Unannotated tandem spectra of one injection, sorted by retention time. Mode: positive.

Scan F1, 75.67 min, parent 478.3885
460.513 100
461.415 58
337.339 22
418.357 14
443.437 13
420.474 11
459.871 11
419.456 8
432.414 7
403.165 7
469.333 6
436.333 5
381.890 4
435.442 4
360.085 4
181.830 4
442.460 3
348.318 3

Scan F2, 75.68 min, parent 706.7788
301.017 100
688.735 48
184.095 45
689.769 37
576.795 23
618.855 19
356.423 10
646.679 8
534.783 8
552.729 8
648.688 6
185.075 6
670.802 6
662.591 6
580.609 5
660.890 5
408.716 5
671.736 4

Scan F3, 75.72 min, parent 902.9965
603.695 100
886.047 55
601.709 19
605.726 13
885.075 8
602.756 5
629.720 4
868.014 3
604.690 3
577.693 3

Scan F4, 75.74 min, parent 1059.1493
1042.298 100
1041.159 61
1024.344 37
1006.249 11
982.841 10
999.236 9
1023.223 7
1001.124 6
1000.104 5
655.698 5
984.038 5
1030.493 5
806.858 4
775.964 4
760.723 4
1043.070 4
973.288 3
737.856 3

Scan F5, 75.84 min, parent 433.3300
98.984 100
210.950 26
149.023 24
208.953 22
320.919 4
322.919 3
123.118 3
371.332 2

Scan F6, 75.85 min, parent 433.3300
289.205 100
275.243 84
141.112 64
415.413 61
127.083 57
320.932 56
323.010 49
293.249 35
416.437 28
307.267 23
99.128 20
149.055 19
375.367 12
397.457 10
211.004 10
319.201 8
373.381 7
391.479 6

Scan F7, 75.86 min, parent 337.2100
319.310 100
277.235 50
295.274 28
320.231 25
291.309 12
301.329 11
279.153 10
249.304 9
281.187 8
151.102 8
278.321 6
221.210 6
302.250 5
305.246 5
263.301 5
309.311 5
237.260 4
177.219 4

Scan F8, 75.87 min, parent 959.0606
184.073 100
95.086 98
123.117 93
97.101 91
659.598 88
111.117 87
109.102 83
661.613 78
941.043 63
685.621 51
140.107 45
927.373 41
121.101 40
575.518 38
360.432 34
730.481 34
646.722 33
491.553 33

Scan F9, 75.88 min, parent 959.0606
942.141 100
941.246 25
940.577 10
659.787 9
924.095 8
861.220 7
685.867 5
657.896 5
899.153 5
942.908 4
675.803 3
923.156 3
661.754 3
900.759 2
603.759 2
613.588 2

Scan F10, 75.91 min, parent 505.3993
487.484 100
497.277 23
488.350 23
445.489 22
447.482 18
417.429 10
469.811 8
431.380 5
459.512 5
478.486 5
365.395 4
455.529 4
169.215 4
429.435 4
489.131 4
433.433 3
283.256 3
463.525 3

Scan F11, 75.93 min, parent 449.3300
291.272 100
431.462 93
290.320 85
141.157 60
142.189 58
432.482 40
309.367 34
433.419 11
100.135 11
391.382 10
288.147 8
413.412 8
387.829 7
259.159 7
393.731 7
211.250 6
370.386 6
293.321 6

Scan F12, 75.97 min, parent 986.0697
970.229 100
969.407 42
952.015 10
927.068 9
968.439 7
687.864 7
603.729 6
689.880 5
929.182 5
874.369 5
873.397 4
951.074 3
899.902 3
971.124 3
928.136 3
889.259 3
913.067 2
239.300 2

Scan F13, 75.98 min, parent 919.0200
184.073 100
856.362 3
160.051 3
458.397 3
473.678 3
159.957 3
617.118 3
212.013 3
490.993 3
228.737 3

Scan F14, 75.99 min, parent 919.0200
902.016 100
900.940 51
619.806 36
883.990 29
603.774 15
858.891 14
605.698 13
859.911 13
647.774 10
617.814 10
860.883 10
599.710 9
621.499 8
573.624 7
733.822 5
601.796 5
831.692 4
578.114 4

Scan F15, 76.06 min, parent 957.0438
940.116 100
939.159 27
859.125 17
922.197 13
657.764 10
655.818 9
607.792 6
599.708 4
683.684 4
635.849 3
899.148 3
921.207 3
897.004 3
606.757 3
654.728 2
659.797 2
656.743 2
938.256 2

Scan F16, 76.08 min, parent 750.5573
390.413 100
732.733 83
364.295 61
733.720 32
387.359 31
361.417 21
365.435 17
609.715 17
731.921 16
690.588 11
626.900 10
692.752 10
715.668 9
386.374 8
366.382 7
714.637 7
663.140 7
716.710 6

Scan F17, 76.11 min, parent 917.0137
900.199 100
899.317 63
617.759 16
603.699 9
898.457 8
882.070 7
858.675 6
901.060 4
881.372 4
619.538 4
857.730 4
908.508 3
629.880 3
591.868 3
643.623 3
649.129 3
859.302 2
616.789 2

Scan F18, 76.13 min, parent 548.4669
530.576 100
531.488 63
490.464 12
488.448 11
489.544 8
513.430 7
502.711 7
532.391 7
306.189 6
305.020 6
435.389 6
284.336 5
341.170 5
461.477 5
475.502 5
506.726 4
504.555 4
292.331 4

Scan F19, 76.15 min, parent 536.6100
519.091 100
503.149 21
520.228 20
281.096 16
504.333 12
477.081 5

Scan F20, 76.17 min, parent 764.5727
623.704 100
746.834 39
747.846 22
746.111 10
465.473 9
467.483 8
184.069 7
729.820 7
521.681 5
185.104 5
493.600 5
620.801 4
575.637 4
728.710 4
708.999 4
690.693 3
706.828 3
640.704 3

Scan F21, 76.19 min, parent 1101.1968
1101.188 100
1084.303 40
816.840 30
1083.213 27
1066.275 18
844.862 15
801.946 12
1042.159 9
577.716 9
1041.078 8
828.000 8
817.926 7
815.895 6
918.113 6
845.813 5
1043.139 4
843.814 3
829.833 3

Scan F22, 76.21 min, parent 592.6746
592.675 100
591.664 11
592.532 1
592.874 1
592.483 1
592.394 1
592.439 1
592.918 1
592.832 1
592.961 1
592.307 1
592.353 1
593.005 1

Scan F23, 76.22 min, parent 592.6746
574.729 100
575.638 64

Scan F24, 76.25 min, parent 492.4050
474.454 100
475.467 93
447.398 43
434.381 20
433.400 19
432.390 13
457.406 12
430.494 11
405.359 11
451.396 9
404.368 8
446.451 8
484.478 7
381.295 7
419.370 6
456.552 6
392.821 6
483.359 6

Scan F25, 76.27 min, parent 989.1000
972.152 100
971.049 32
689.784 7
928.882 5
931.022 4
953.339 4
603.706 4
954.192 3
687.857 3
718.026 3
860.031 2
890.833 2

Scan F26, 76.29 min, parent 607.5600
590.875 100
551.489 13
267.302 13
589.710 5
249.305 3

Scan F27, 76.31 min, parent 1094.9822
1078.132 100
1077.350 63
821.864 40
793.930 32
537.611 29
1076.672 25
1035.150 14
631.710 10
1059.285 10
603.667 7
347.294 7
928.089 7
982.246 6
1050.451 6
1036.309 5
685.723 5
405.442 5
1049.401 5

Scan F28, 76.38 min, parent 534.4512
474.867 100
185.116 67
256.935 61
106.965 57
265.800 55
100.022 55
252.773 55

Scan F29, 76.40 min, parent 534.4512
516.534 100
517.439 52
474.418 16
447.433 13
476.370 12
475.110 12
458.398 8
525.789 7
371.351 6
472.838 5
498.536 5
492.503 5
488.566 4
439.355 4
457.528 4
362.122 4
270.267 4
255.285 4

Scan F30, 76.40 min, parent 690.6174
326.378 100
184.073 73
97.101 34
356.395 27
336.697 23
348.255 22
672.654 21
305.230 21
563.070 20
311.243 19
544.250 18
205.079 17

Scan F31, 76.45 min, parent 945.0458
928.133 100
927.182 29
623.734 13
599.703 8
885.165 5
909.797 4
886.909 4
601.700 2

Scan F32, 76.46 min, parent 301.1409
283.306 100
241.142 28
259.236 28
240.277 28
284.211 27
255.292 12
227.140 10
199.145 10
265.323 9
109.134 6
213.151 6
245.269 5
215.207 5
189.081 5
179.089 4
247.186 4
180.137 4
257.189 4

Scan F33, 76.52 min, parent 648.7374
648.950 100
648.233 13

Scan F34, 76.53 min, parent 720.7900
184.073 100
356.389 53
338.378 4
351.228 4
719.269 4

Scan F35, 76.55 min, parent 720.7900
702.800 100
703.768 68
184.112 50
685.877 28
595.430 21
660.444 16
351.351 14
661.426 14
662.441 13

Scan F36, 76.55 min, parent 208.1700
208.169 100
166.123 1
190.158 1
166.087 1
148.112 1
166.159 1
190.122 1

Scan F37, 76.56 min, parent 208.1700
166.216 100
148.050 54
180.190 47
191.142 47
116.149 22
149.146 18
72.104 18
137.180 14
181.020 14
167.142 12
135.125 10
173.225 8
151.041 7
98.000 6
144.988 6
99.110 5
112.121 3

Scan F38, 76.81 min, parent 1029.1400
1012.292 100
1011.093 31
969.070 12
776.789 9
916.203 9
707.912 8
994.207 7
898.905 5
967.319 4
931.283 4
253.197 3
681.914 3
651.611 3
998.845 3
971.016 3
369.190 3
971.898 3
976.078 2

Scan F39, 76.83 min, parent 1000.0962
984.110 100
983.050 51
941.037 18
679.679 13
655.784 11
966.243 9
701.694 8
903.157 8
651.010 6
943.140 6
653.631 5
423.236 5
978.742 4
954.850 4
651.827 4
676.541 4
985.107 4
637.296 3

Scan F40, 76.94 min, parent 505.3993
487.587 100
445.376 20
497.261 17
447.409 16
488.369 15
459.352 10
333.319 9
279.286 6
462.335 6
408.431 6
416.760 6
377.326 5
461.661 5
418.363 5
321.205 5
151.015 4
415.427 4
229.241 4

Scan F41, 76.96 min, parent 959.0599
942.120 100
941.064 39
659.849 16
924.058 8
661.858 7
898.913 5
603.774 4
631.760 4
602.758 4
685.825 3
601.707 3
899.890 3
656.926 3
613.837 3
675.714 3
900.794 3
657.783 2
859.114 2

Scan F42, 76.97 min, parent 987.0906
970.118 100
969.008 23
687.735 5
952.247 4
970.858 4
603.661 3
928.976 3
926.710 3

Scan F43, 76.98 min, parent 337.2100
319.282 100
277.271 60
295.325 19
320.337 15
279.288 13
293.351 11
309.358 9
179.002 8
249.277 8
281.331 6
163.184 6
139.177 6
259.301 6
193.245 6
183.217 5
151.182 5
194.217 5
221.211 5

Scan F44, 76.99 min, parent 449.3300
291.227 100
431.516 92
290.194 54
432.496 42
309.385 33
289.311 29
308.307 23
391.420 21
389.372 19
433.223 16
143.153 16
413.334 10
150.166 9
404.438 8
408.447 8
403.445 8
390.350 7
407.681 6

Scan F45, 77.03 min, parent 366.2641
348.416 100
349.301 79
309.190 41
331.386 33
308.212 30
340.199 19
306.244 19
270.294 14
186.191 13
320.215 13
321.927 12
330.391 12
252.275 10
307.243 9
305.351 9
196.183 9
324.203 9
221.236 7

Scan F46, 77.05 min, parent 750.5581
390.361 100
732.759 88
364.424 58
387.369 23
733.671 22
361.397 19
731.824 16
626.760 16
609.575 12
690.768 12
365.350 9
663.774 9
652.860 8
692.738 7
678.890 6
522.803 5
596.896 5
511.804 5

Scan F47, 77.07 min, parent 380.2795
362.361 100
363.299 56
321.291 26
320.312 24
322.276 21
345.317 11
323.347 11
344.319 11
303.367 9
338.280 7
364.181 7
352.314 6
293.274 6
295.311 5
237.287 5
324.223 4
317.247 4
306.305 4

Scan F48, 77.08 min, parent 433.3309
289.168 100
275.171 83
321.043 66
141.144 63
323.016 52
415.424 51
127.129 49
416.380 27
307.268 24
293.273 20
149.068 16
375.366 10
373.256 9
321.984 6
154.190 5
211.014 5
397.401 5
319.103 5

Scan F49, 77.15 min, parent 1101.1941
1084.382 100
1083.184 11
1042.049 5
1066.292 3
1043.161 3
1048.343 3
1041.286 2

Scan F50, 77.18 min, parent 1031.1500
1014.260 100
1013.255 51
970.818 12
583.862 6
691.656 6
977.339 6
933.809 6
854.132 6
709.432 6
996.146 5
898.342 5
759.876 4
995.363 4
954.988 4
956.753 4
951.477 4
692.557 4
900.390 4

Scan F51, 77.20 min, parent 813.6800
184.104 100
795.833 38
185.014 5
796.791 3
628.837 3
753.747 2

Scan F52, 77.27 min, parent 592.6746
592.675 100
591.664 12
592.438 1
592.873 1
592.394 1
592.485 1
592.961 1
592.834 1
592.919 1
592.353 1

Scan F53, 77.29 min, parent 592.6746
574.586 100
575.593 73

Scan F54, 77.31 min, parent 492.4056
474.436 100
475.390 72
447.411 36
432.319 25
434.306 24
456.471 20
433.398 17
435.383 11
483.380 8
270.318 8
448.259 8
437.444 8
308.225 7
418.478 7
457.349 7
476.462 7
446.525 6
362.790 6

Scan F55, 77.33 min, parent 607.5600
590.835 100
551.491 37
267.296 20
589.696 10
249.312 4
591.492 3
495.414 3
588.961 3
547.485 2

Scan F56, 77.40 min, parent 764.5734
623.658 100
746.826 27
747.731 18
746.007 13
704.837 11
184.138 7
703.846 6
728.868 6
465.499 6
706.539 5
521.630 5
640.863 4
491.428 4
721.561 4
185.157 4
729.789 4
686.675 3
508.383 3

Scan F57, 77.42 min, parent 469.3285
451.469 100
409.337 77
452.465 53
329.308 36
410.444 26
411.382 26
439.703 14
433.499 12
213.142 10
382.336 10
434.320 10
427.490 9
423.435 9
330.292 8
284.136 8
339.356 7

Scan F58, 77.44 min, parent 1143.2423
1125.263 100
1126.440 90
1108.499 19
859.813 18
808.757 17
1083.271 17
1065.237 16
1096.329 16
1127.402 16
741.729 15
670.627 14
1115.279 14
819.159 14
1045.408 14
790.907 12
1111.823 12
504.528 11
1085.240 11

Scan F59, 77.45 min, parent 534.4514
149.162 100
163.030 90
114.072 78
288.258 75
298.269 71
109.061 70
198.043 69
312.800 67

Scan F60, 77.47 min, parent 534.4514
516.610 100
517.508 77
474.513 39
476.496 17
475.537 15
519.419 8
312.319 8
477.228 7
498.513 7
459.329 7
439.330 7
518.501 6
492.679 6
472.846 6
473.804 5
394.369 5
485.745 5
181.012 5

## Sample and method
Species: Mus musculus; MERS coronavirus
Acquired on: LTQ Orbitrap Velos
Preparation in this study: MPLEx chloroform/methanol extraction of lung homogenate; lipid (organic) phase analysed by LC-MS/MS on an LTQ Orbitrap Velos, positive mode, HSS T3 column.
This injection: time: day 7; material: lung; method: lipidomics LC-MS/MS positive mode, LTQ Orbitrap Velos, HSS T3; treatment: icMERS-CoV MA1 infection, 5x10^6 pfu; dose: 5x10^6 pfu; strain: C57BL/6J-hDPP4
Dataset: Mouse lung lipidome response to an icMERS coronavirus MM001
